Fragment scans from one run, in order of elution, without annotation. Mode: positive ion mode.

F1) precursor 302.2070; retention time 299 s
```text
> 86.0967 / 100
> 163.0726 / 70
> 165.0881 / 890
> 166.0915 / 51
> 195.0987 / 1000
> 196.1006 / 77
> 271.1509 / 160
```

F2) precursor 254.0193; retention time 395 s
```text
> 146.0825 / 127
> 160.0872 / 113
> 175.1093 / 108
> 188.1174 / 48
> 254.0192 / 1000
```

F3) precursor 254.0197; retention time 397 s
```text
> 146.0836 / 108
> 160.0872 / 102
> 175.1102 / 95
> 254.0200 / 1000
```

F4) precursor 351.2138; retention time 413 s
```text
> 104.0819 / 84
> 351.2141 / 1000
```

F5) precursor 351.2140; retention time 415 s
```text
> 104.0818 / 175
> 351.2137 / 1000
```

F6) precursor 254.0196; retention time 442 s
```text
> 131.0604 / 43
> 132.0677 / 43
> 133.0765 / 29
> 145.0746 / 43
> 146.0840 / 135
> 159.0792 / 48
> 160.0869 / 197
> 161.0913 / 31
> 174.1017 / 45
> 175.1098 / 75
> 188.1183 / 42
> 190.0975 / 41
> 224.9859 / 27
> 238.9940 / 39
> 254.0197 / 1000
```

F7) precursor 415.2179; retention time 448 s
```text
> 87.0265 / 59
> 112.0757 / 41
> 176.1427 / 54
> 193.1681 / 35
> 205.1694 / 35
> 207.1849 / 113
> 233.1649 / 71
> 243.1621 / 301
> 244.1637 / 37
> 245.1592 / 84
> 269.1417 / 48
> 311.1870 / 50
> 329.1990 / 75
> 415.2176 / 1000
```

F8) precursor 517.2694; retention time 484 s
```text
> 133.0889 / 47
> 148.1113 / 1000
> 149.1148 / 79
> 160.0754 / 73
> 517.2676 / 391
```

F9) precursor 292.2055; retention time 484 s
```text
> 209.1198 / 127
> 242.2478 / 55
> 254.2465 / 93
> 272.2571 / 137
> 290.2678 / 1000
> 292.2053 / 237
```

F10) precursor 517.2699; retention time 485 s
```text
> 133.0884 / 46
> 148.1115 / 1000
> 149.1152 / 100
> 160.0749 / 68
> 192.1005 / 39
> 517.2682 / 343
```

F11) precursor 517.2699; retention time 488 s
```text
> 133.0882 / 47
> 148.1118 / 1000
> 149.1151 / 106
> 160.0754 / 64
> 517.2695 / 349
```

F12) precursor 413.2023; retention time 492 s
```text
> 87.0264 / 35
> 99.0441 / 1000
> 100.0471 / 63
> 229.1463 / 42
> 315.1657 / 76
> 317.1619 / 35
> 327.1841 / 38
> 413.2024 / 638
```

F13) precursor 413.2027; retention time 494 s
```text
> 99.0441 / 1000
> 100.0472 / 57
> 229.1476 / 53
> 315.1660 / 77
> 413.2027 / 614
```

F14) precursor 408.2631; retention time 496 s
```text
> 86.0716 / 350
> 113.0000 / 43
> 139.0145 / 67
> 164.0105 / 40
> 181.0377 / 134
> 198.0637 / 272
> 228.2332 / 50
> 323.1751 / 38
> 408.2630 / 1000
```

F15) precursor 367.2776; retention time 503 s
```text
> 87.0268 / 43
> 197.2011 / 526
> 198.2038 / 72
> 281.2589 / 396
> 282.2626 / 94
> 367.2782 / 1000
```

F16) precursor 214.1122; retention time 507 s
```text
> 79.0544 / 39
> 81.0702 / 38
> 85.0108 / 35
> 87.0267 / 150
> 89.0156 / 61
> 91.0542 / 30
> 93.0700 / 30
> 96.0809 / 25
> 99.0441 / 1000
> 100.0479 / 49
> 105.0698 / 32
> 107.0855 / 32
> 110.0964 / 41
> 132.0866 / 36
> 134.0960 / 21
> 140.0529 / 34
> 140.0979 / 110
> 146.0973 / 27
> 148.1123 / 22
> 164.0861 / 29
> 176.1438 / 46
> 178.0838 / 69
> 179.0825 / 22
> 182.0997 / 131
> 207.1857 / 33
> 210.1310 / 115
> 214.1122 / 938
```

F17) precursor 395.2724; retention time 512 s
```text
> 87.0266 / 79
> 99.0442 / 910
> 100.0476 / 47
> 113.0602 / 23
> 180.1748 / 23
> 211.2167 / 492
> 212.2206 / 66
> 243.1893 / 24
> 297.2359 / 363
> 298.2394 / 66
> 300.2899 / 25
> 309.2543 / 22
> 395.2725 / 1000
```

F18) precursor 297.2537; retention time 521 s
```text
> 87.0552 / 1000
> 88.0584 / 36
> 278.2477 / 150
> 279.2502 / 25
> 297.2528 / 502
```

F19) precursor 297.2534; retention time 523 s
```text
> 87.0553 / 1000
> 88.0581 / 28
> 278.2469 / 82
> 297.2532 / 552
```

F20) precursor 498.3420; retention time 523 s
```text
> 86.0962 / 49
> 104.1067 / 893
> 132.1009 / 162
> 498.3409 / 1000
```

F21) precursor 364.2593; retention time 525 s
```text
> 76.0391 / 74
> 93.0703 / 82
> 101.0343 / 115
> 118.0606 / 751
> 364.2586 / 1000
```

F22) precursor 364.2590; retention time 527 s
```text
> 76.0391 / 63
> 101.0349 / 83
> 118.0612 / 842
> 364.2596 / 1000
```

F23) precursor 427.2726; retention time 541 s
```text
> 95.0859 / 23
> 99.0441 / 1000
> 100.0469 / 39
> 262.2161 / 93
> 293.2581 / 33
> 298.1933 / 99
> 300.1903 / 27
> 329.2348 / 632
> 330.2380 / 130
> 331.2324 / 175
> 427.2722 / 531
```

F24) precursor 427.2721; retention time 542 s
```text
> 95.0848 / 27
> 99.0441 / 1000
> 100.0477 / 48
> 109.1006 / 30
> 110.0968 / 27
> 262.2171 / 117
> 270.1992 / 27
> 293.2592 / 36
> 298.1924 / 130
> 300.1895 / 41
> 311.2261 / 36
> 329.2355 / 789
> 330.2391 / 155
> 331.2331 / 242
> 427.2724 / 601
```

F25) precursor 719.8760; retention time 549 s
```text
> 184.0728 / 53
> 300.2894 / 57
> 318.3003 / 1000
> 319.3031 / 176
> 719.8776 / 134
```

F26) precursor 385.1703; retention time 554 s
```text
> 102.0542 / 42
> 107.0855 / 83
> 135.1167 / 110
> 138.0373 / 52
> 260.1461 / 68
> 291.1888 / 57
> 385.1713 / 1000
```

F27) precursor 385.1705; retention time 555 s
```text
> 102.0543 / 37
> 107.0859 / 96
> 124.0211 / 46
> 126.0372 / 37
> 135.1168 / 90
> 138.0370 / 42
> 166.0681 / 33
> 260.1474 / 46
> 291.1892 / 63
> 383.2201 / 35
> 385.1711 / 1000
```

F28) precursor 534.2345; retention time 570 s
```text
> 104.1070 / 80
> 289.1537 / 49
> 291.1676 / 85
> 414.1994 / 59
> 459.2067 / 48
> 460.2075 / 55
> 475.2796 / 53
> 476.2373 / 144
> 477.2336 / 268
> 478.2356 / 68
> 531.2765 / 139
> 532.2376 / 1000
> 534.2343 / 374
```

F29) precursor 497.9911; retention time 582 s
```text
> 89.0154 / 39
> 104.1071 / 44
> 130.0413 / 81
> 132.0389 / 23
> 152.9868 / 44
> 154.9831 / 26
> 166.0184 / 119
> 168.0155 / 66
> 184.0731 / 106
> 201.9948 / 1000
> 202.9980 / 63
> 203.9919 / 889
> 204.9953 / 51
> 205.9893 / 177
> 353.9743 / 28
> 355.9725 / 43
> 357.9685 / 24
> 381.9695 / 322
> 382.9727 / 43
> 383.9668 / 561
> 384.9700 / 73
> 385.9636 / 328
> 386.9671 / 32
> 387.9607 / 26
> 496.3399 / 69
> 497.9911 / 28
```

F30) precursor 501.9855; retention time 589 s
```text
> 91.0121 / 30
> 130.0415 / 51
> 132.0387 / 47
> 154.9833 / 43
> 166.0183 / 56
> 168.0153 / 105
> 170.0123 / 31
> 201.9951 / 243
> 202.9992 / 31
> 203.9923 / 1000
> 204.9952 / 121
> 205.9891 / 685
> 206.9921 / 42
> 207.9868 / 70
> 357.9701 / 63
> 359.9656 / 32
> 383.9682 / 101
> 384.9704 / 115
> 385.9643 / 932
> 386.9679 / 127
> 387.9624 / 279
> 388.9658 / 29
> 389.9597 / 38
> 499.3025 / 29
> 499.3473 / 31
> 499.3736 / 37
> 499.9909 / 36
```

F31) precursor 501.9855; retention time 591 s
```text
> 89.0153 / 35
> 130.0412 / 50
> 132.0390 / 46
> 154.9839 / 44
> 166.0187 / 46
> 168.0153 / 106
> 201.9952 / 223
> 202.9975 / 38
> 203.9919 / 1000
> 204.9956 / 112
> 205.9890 / 657
> 206.9919 / 55
> 207.9861 / 77
> 357.9682 / 78
> 383.9670 / 99
> 384.9706 / 81
> 385.9644 / 858
> 386.9679 / 105
> 387.9608 / 294
> 388.9649 / 50
> 389.9595 / 35
> 499.3032 / 28
> 499.3742 / 53
> 499.9886 / 43
```

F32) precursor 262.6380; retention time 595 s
```text
> 69.0700 / 49
> 79.0547 / 27
> 86.0064 / 21
> 91.0551 / 26
> 93.0701 / 42
> 95.0854 / 48
> 97.0652 / 22
> 98.0059 / 98
> 99.0440 / 1000
> 100.0476 / 59
> 105.0702 / 48
> 107.0856 / 36
> 109.0648 / 38
> 110.0959 / 28
> 116.0908 / 24
> 119.0858 / 43
> 121.1015 / 33
> 129.0476 / 83
> 133.1016 / 27
> 147.1174 / 20
> 166.1591 / 31
> 199.1202 / 338
> 200.1185 / 126
```

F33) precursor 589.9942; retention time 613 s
```text
> 130.0411 / 44
> 166.0180 / 51
> 168.0157 / 40
> 201.9951 / 1000
> 202.9982 / 65
> 203.9921 / 846
> 204.9945 / 67
> 205.9891 / 151
> 288.0334 / 102
> 290.0290 / 84
> 316.0273 / 765
> 317.0311 / 82
> 318.0246 / 633
> 319.0279 / 60
> 320.0221 / 93
> 588.0002 / 36
> 589.9974 / 86
```

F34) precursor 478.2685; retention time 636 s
```text
> 86.0968 / 18
> 104.1069 / 51
> 138.0913 / 56
> 184.0728 / 24
> 463.3549 / 71
> 478.2701 / 1000
```

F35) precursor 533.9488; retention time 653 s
```text
> 70.0654 / 73
> 100.0396 / 36
> 122.9758 / 45
> 124.9735 / 58
> 130.0411 / 56
> 166.0182 / 85
> 168.0151 / 77
> 201.9950 / 659
> 202.9979 / 50
> 203.9922 / 1000
> 204.9956 / 67
> 205.9892 / 289
> 291.1693 / 43
> 376.1861 / 60
> 377.1898 / 97
> 389.9332 / 40
> 417.9292 / 624
> 418.9320 / 89
> 419.9257 / 490
> 420.9293 / 56
> 421.9227 / 182
> 476.2369 / 89
> 477.2336 / 143
> 478.2373 / 37
> 531.2673 / 143
> 531.9558 / 44
> 532.2757 / 129
> 533.9536 / 37
```

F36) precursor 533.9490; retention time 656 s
```text
> 70.0655 / 55
> 122.9759 / 65
> 124.9733 / 43
> 130.0413 / 70
> 166.0189 / 91
> 168.0160 / 72
> 184.0733 / 31
> 201.9954 / 636
> 202.9985 / 65
> 203.9924 / 1000
> 204.9956 / 69
> 205.9895 / 275
> 291.1699 / 34
> 376.1866 / 42
> 377.1896 / 72
> 389.9344 / 42
> 391.9311 / 40
> 417.9289 / 605
> 418.9322 / 72
> 419.9265 / 501
> 420.9302 / 64
> 421.9234 / 170
> 476.2367 / 62
> 477.2356 / 84
> 531.2661 / 104
> 531.9539 / 45
> 532.2753 / 82
> 533.9534 / 44
```

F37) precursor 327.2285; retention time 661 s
```text
> 269.2276 / 42
> 325.2149 / 72
> 325.2568 / 108
> 327.2299 / 1000
```

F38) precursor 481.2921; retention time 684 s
```text
> 104.1067 / 68
> 142.1225 / 83
> 155.0638 / 101
> 478.2706 / 63
> 479.2730 / 44
> 481.2936 / 1000
```

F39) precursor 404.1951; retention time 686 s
```text
> 95.0855 / 41
> 116.0700 / 91
> 154.0682 / 59
> 374.2700 / 47
> 404.1970 / 1000
```

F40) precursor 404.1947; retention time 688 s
```text
> 91.0542 / 57
> 116.0699 / 79
> 119.0854 / 46
> 374.2697 / 60
> 404.1972 / 1000
```

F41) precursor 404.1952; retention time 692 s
```text
> 95.0853 / 40
> 100.1125 / 48
> 107.0849 / 38
> 116.0700 / 60
> 145.1007 / 48
> 383.3307 / 52
> 404.1966 / 1000
```

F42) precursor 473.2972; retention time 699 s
```text
> 95.0850 / 43
> 109.1008 / 40
> 151.1475 / 101
> 308.2220 / 77
> 471.3080 / 65
> 471.3468 / 39
> 473.2990 / 1000
```

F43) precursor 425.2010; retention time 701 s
```text
> 99.0438 / 1000
> 100.0473 / 51
> 248.1470 / 39
> 291.1889 / 131
> 292.1920 / 23
> 327.1656 / 315
> 328.1687 / 64
> 329.1629 / 98
> 425.2026 / 539
```

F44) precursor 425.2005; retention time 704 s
```text
> 99.0438 / 1000
> 100.0473 / 53
> 248.1468 / 44
> 291.1890 / 149
> 292.1920 / 29
> 327.1656 / 275
> 328.1689 / 52
> 329.1631 / 89
> 425.2025 / 469
```

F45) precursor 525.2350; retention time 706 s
```text
> 111.0439 / 38
> 128.0703 / 53
> 142.0497 / 27
> 147.0806 / 29
> 159.0800 / 30
> 163.0749 / 24
> 184.0733 / 31
> 187.1115 / 29
> 205.1221 / 1000
> 206.1255 / 134
> 287.1563 / 53
> 456.1948 / 25
> 473.2212 / 112
```

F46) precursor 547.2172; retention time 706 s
```text
> 166.9980 / 45
> 201.9952 / 115
> 203.9921 / 115
> 205.1224 / 252
> 205.9900 / 33
> 206.1259 / 34
> 211.0242 / 30
> 245.1156 / 57
> 325.0929 / 46
> 359.1838 / 61
> 415.9322 / 23
> 417.9291 / 69
> 419.9269 / 61
> 545.2398 / 98
> 547.2200 / 1000
```

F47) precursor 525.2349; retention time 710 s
```text
> 111.0436 / 47
> 128.0701 / 76
> 134.0958 / 25
> 142.0496 / 36
> 147.0800 / 24
> 159.0797 / 32
> 163.0748 / 22
> 184.0733 / 26
> 187.1110 / 28
> 205.1219 / 1000
> 206.0811 / 28
> 206.1255 / 135
> 287.1561 / 80
> 412.2855 / 34
> 456.1947 / 35
> 473.2214 / 176
```

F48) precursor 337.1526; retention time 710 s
```text
> 98.0595 / 47
> 116.0707 / 34
> 121.0650 / 65
> 122.0682 / 24
> 330.2316 / 25
> 335.2768 / 67
> 337.1544 / 1000
```

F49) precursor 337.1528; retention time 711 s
```text
> 121.0647 / 57
> 335.2770 / 41
> 337.1541 / 1000
```

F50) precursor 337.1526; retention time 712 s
```text
> 335.2734 / 39
> 337.1538 / 1000
```

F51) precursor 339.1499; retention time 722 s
```text
> 144.0807 / 55
> 337.1541 / 1000
> 339.1512 / 319
```

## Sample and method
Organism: Callyspongia (sponge)
Study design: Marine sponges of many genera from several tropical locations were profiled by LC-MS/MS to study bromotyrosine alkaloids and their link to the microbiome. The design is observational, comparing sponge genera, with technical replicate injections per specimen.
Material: frozen sponge tissue
Method: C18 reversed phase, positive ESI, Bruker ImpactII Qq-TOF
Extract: dichloromethane-methanol (1:1)
Setting: Solomon Islands
Data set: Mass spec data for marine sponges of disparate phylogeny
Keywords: Marine sponge, Natural products
Repository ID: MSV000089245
